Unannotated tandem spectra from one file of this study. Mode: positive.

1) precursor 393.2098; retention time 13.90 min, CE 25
strong (>30%): 393.2100
weak (<5%): 84.0810 112.0989 144.0452 148.9258 182.0903 199.0870 217.0853 217.0974 217.1247 218.0811 269.1168 310.0171 328.0284 333.9969 346.0374 352.0066 354.0783

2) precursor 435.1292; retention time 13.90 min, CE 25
strong (>30%): 259.0970
medium (5-30%): 259.0590 435.1279
weak (<5%): 85.1085 89.0598 120.9948 127.1307 135.0442 146.8989 149.9394 155.0706 163.1331 169.9850 236.1922 245.2878 259.1440 353.1790 372.4572

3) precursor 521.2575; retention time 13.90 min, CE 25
strong (>30%): 521.2573
weak (<5%): 68.0411 79.8968 115.8485 149.8968 197.1715 204.8392 212.1726 246.2982 253.7315 276.7765 283.7780 299.0630 302.9777 402.7626 408.9377 415.8567 494.7512

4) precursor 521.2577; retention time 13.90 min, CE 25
strong (>30%): 521.2573
medium (5-30%): 178.2288
weak (<5%): 65.8989 76.0755 77.0655 93.0290 167.0553 177.0545 255.0962 276.8680 323.9300 340.9922 345.1809 419.9288

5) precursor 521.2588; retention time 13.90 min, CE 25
strong (>30%): 521.2579
medium (5-30%): 178.2251 187.1017 397.0435 435.0601
weak (<5%): 94.8846 152.9085 207.8430 208.1409 295.0638 332.1622 343.4086 345.0997 367.0592

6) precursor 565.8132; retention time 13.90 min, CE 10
strong (>30%): 133.0611 565.8127
medium (5-30%): 215.9402 246.1454 300.1934 345.2153 472.7628
weak (<5%): 61.9494 70.0146 103.9513 180.1265 187.1074 188.2196 228.7907 438.4321 479.2963 489.3761 493.8672

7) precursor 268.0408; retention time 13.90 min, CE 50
strong (>30%): 198.0241
medium (5-30%): 51.9399 56.9647 116.9659 136.0617 158.9879 180.0135 188.8964 206.9068 216.8909 223.0199
weak (<5%): 67.0540 79.0543 81.0699 84.9596 95.0494 171.0332 248.1629

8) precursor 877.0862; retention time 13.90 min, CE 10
strong (>30%): 286.1404
medium (5-30%): 224.9356 287.1440 397.7676 494.6565 496.1660 512.3792 536.6767 639.0005 735.6146 761.8294 807.0654 860.7984
weak (<5%): 745.9913

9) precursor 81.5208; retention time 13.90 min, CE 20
strong (>30%): 56.9650
medium (5-30%): 79.0182
weak (<5%): 63.9426 70.0129 70.9809 74.9756 79.0545

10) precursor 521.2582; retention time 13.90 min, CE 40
strong (>30%): 521.2578
medium (5-30%): 58.1177 92.5011
weak (<5%): 51.2397 60.7270 67.7024 68.7648 69.7184 70.9318 79.2384 105.9878 337.5828 354.4621 433.6013 435.6277

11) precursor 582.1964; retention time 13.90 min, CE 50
strong (>30%): 192.0769 210.0875 406.1642
medium (5-30%): 136.0507 164.0457 164.0820 182.0563 182.0924 194.0606 209.0844
weak (<5%): 166.0418 388.1541

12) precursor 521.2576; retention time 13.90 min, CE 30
strong (>30%): 521.2578
medium (5-30%): 136.0764
weak (<5%): 101.0539 129.0961 139.9705 140.0161 190.0788 317.3941 332.7016 345.0957 346.9751 355.0465 359.3397 372.9646 385.0380 391.8970 487.7437

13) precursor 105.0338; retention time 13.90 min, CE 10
strong (>30%): 105.0338
medium (5-30%): 95.0495

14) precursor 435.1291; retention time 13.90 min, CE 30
strong (>30%): 259.0968
weak (<5%): 85.0284 89.0598 113.0233 130.1230 135.0443 141.0181 149.0596 150.9492 155.0705 178.2276 199.0755 206.1245 227.0716 259.0585 259.1803 324.1000 363.4386

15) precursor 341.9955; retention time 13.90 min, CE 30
strong (>30%): 196.0172 257.0327 275.0434 290.9842 318.9792 336.9898
medium (5-30%): 154.0064 182.9955 193.0163 197.0111 211.0270 214.0279 225.0063 241.0152 242.0092 243.0169 272.9734 308.9948

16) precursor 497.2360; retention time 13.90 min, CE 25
strong (>30%): 497.2358
weak (<5%): 496.2444

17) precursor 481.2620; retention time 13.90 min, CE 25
strong (>30%): 481.2620

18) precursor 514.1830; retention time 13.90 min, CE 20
strong (>30%): 338.1505 514.1830

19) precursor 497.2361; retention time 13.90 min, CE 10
strong (>30%): 497.2359

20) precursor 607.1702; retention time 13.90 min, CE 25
strong (>30%): 459.1330
medium (5-30%): 213.1236 296.1970 385.1325 395.2654 403.1433 427.1432 441.1222 445.1538 473.1482 477.1437 501.1437 579.1756
weak (<5%): 197.1285 367.2704 482.1499 519.1536 607.1718

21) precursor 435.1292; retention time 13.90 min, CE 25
strong (>30%): 259.0967
medium (5-30%): 435.1288
weak (<5%): 89.0597 163.1329

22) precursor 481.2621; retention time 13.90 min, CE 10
strong (>30%): 481.2621

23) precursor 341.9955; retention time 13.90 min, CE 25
strong (>30%): 318.9794
medium (5-30%): 225.0069 257.0333 272.9740 275.0438 290.9845 300.9689 319.9825 336.9901
weak (<5%): 166.0860 179.0014 193.0171 197.0117 211.0276 239.0225 243.0174 283.2633 341.9955

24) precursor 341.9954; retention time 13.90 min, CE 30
strong (>30%): 257.0331 275.0437 290.9844 318.9794
medium (5-30%): 164.9857 179.0014 193.0171 197.0117 211.0276 223.9990 225.0070 239.0226 242.0096 243.0175 272.9739 300.9689 319.9824 336.9899

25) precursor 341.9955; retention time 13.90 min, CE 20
strong (>30%): 318.9794
medium (5-30%): 290.9845 300.9689 319.9826 336.9900
weak (<5%): 165.0904 166.0860 167.1051 175.1114 225.0069 239.0225 257.0337 272.9742 275.0436 281.9818 301.9721 341.9955

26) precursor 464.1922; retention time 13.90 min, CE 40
strong (>30%): 213.0912
weak (<5%): 181.0650

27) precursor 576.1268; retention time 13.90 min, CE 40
strong (>30%): 165.0661 400.0939
medium (5-30%): 196.0301 204.0630 205.0710 236.0353 367.1137
weak (<5%): 136.0753 366.1055

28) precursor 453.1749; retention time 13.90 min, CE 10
strong (>30%): 277.1430 453.1729
medium (5-30%): 277.1069 435.2429
weak (<5%): 259.1328

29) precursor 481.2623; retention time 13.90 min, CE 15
strong (>30%): 481.2619

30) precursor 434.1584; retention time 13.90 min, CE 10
strong (>30%): 434.1580
weak (<5%): 114.0662 241.1232 321.0875 399.1300 417.2599

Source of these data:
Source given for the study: Homo sapiens
Study: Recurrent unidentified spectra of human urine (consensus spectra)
